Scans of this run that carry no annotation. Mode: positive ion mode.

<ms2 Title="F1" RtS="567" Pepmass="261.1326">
<mass_to_charge>94.0812 157.1029 189.1045 259.1687</mass_to_charge>
<y>71 88 30 100</y>
</ms2>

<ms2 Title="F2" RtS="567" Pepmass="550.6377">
<mass_to_charge>143.0117 168.0371 178.0963 215.9999 281.0572 298.2696 362.9588 383.2188 410.1301 496.2082</mass_to_charge>
<y>85 75 75 100 89 65 72 75 67 66</y>
</ms2>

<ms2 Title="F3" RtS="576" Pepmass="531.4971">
<mass_to_charge>85.1044 127.1517 169.0485 191.9039 206.9215 216.0046 322.9930 441.1940 452.9585 529.3381</mass_to_charge>
<y>62 68 55 55 55 100 66 57 55 77</y>
</ms2>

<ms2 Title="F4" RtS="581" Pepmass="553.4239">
<mass_to_charge>215.9977 282.1081 296.3286 375.0201 377.2179 425.1207 437.1287 550.6332 551.6262 553.4224</mass_to_charge>
<y>15 17 10 11 18 21 16 68 46 100</y>
</ms2>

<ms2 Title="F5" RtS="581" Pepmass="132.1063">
<mass_to_charge>86.0974 100.5169 132.1037</mass_to_charge>
<y>100 17 89</y>
</ms2>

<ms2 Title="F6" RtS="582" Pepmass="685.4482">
<mass_to_charge>231.9653 278.9085 307.0187 343.1749 358.9763 466.9708 467.2592 589.3344 639.5276 685.4388</mass_to_charge>
<y>21 21 23 17 21 29 29 19 17 100</y>
</ms2>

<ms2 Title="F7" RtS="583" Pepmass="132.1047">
<mass_to_charge>86.0980 132.1057</mass_to_charge>
<y>51 100</y>
</ms2>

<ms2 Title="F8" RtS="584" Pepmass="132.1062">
<mass_to_charge>86.0975 86.2989 132.1028</mass_to_charge>
<y>47 3 100</y>
</ms2>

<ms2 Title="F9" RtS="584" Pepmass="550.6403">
<mass_to_charge>207.0220 235.1279 283.1620 315.1936 337.9188 357.1621 440.5334 548.3520 548.3922 550.6340</mass_to_charge>
<y>16 30 17 15 16 13 15 19 14 100</y>
</ms2>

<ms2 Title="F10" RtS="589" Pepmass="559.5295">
<mass_to_charge>191.0703 311.1381 314.7533 367.7820 389.9536 393.2077 537.9598 538.9642 554.2225 557.2495</mass_to_charge>
<y>65 64 82 49 70 100 67 48 40 61</y>
</ms2>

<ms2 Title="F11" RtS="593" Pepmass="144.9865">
<mass_to_charge>85.0415 103.9582 121.9667 131.9672 144.9843</mass_to_charge>
<y>16 36 100 16 100</y>
</ms2>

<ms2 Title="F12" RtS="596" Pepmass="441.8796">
<mass_to_charge>173.9875 215.9776 215.9998 217.0095 239.1201 253.9260 262.8968 326.0095 394.9375 438.9852</mass_to_charge>
<y>100 21 39 25 19 26 28 30 21 21</y>
</ms2>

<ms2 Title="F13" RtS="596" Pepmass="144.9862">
<mass_to_charge>85.0399 85.0652 103.9569 104.9633 121.9672 122.9722 131.9616 132.9667 144.9825</mass_to_charge>
<y>9 4 19 4 85 4 24 4 100</y>
</ms2>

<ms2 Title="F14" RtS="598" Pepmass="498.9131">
<mass_to_charge>90.9826 95.0477 158.9633 168.9884 226.9533 284.9227 296.8684 317.1659 362.9273 363.9190</mass_to_charge>
<y>14 18 14 17 100 14 14 16 33 18</y>
</ms2>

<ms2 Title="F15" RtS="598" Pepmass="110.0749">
<mass_to_charge>99.5135 100.0170 108.5185 110.0735</mass_to_charge>
<y>100 5 47 60</y>
</ms2>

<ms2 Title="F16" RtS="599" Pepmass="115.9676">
<mass_to_charge>92.9462 94.9421 97.0693 115.9666</mass_to_charge>
<y>4 10 6 100</y>
</ms2>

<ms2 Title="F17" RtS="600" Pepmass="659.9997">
<mass_to_charge>248.9015 262.7809 270.8580 286.8927 312.8007 461.2796 484.5886 566.7112 635.1461 640.3372</mass_to_charge>
<y>56 72 68 67 65 85 87 100 88 98</y>
</ms2>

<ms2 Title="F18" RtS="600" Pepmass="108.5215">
<mass_to_charge>86.9676 87.0053 89.0090 91.0079 93.9589 96.0076 97.0099 98.0162 99.0120 100.0165</mass_to_charge>
<y>12 39 13 19 11 11 14 100 13 21</y>
</ms2>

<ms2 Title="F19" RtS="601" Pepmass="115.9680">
<mass_to_charge>115.9666</mass_to_charge>
<y>100</y>
</ms2>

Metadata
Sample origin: Homo sapiens
Acquired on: maXis
Study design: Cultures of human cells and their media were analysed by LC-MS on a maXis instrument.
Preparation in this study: Extraction followed a lab SOP for saliva extraction; LC-MS/MS on a maXis instrument.
Method: maXis
Material: cell culture
Study: Human cell cultures
Accession: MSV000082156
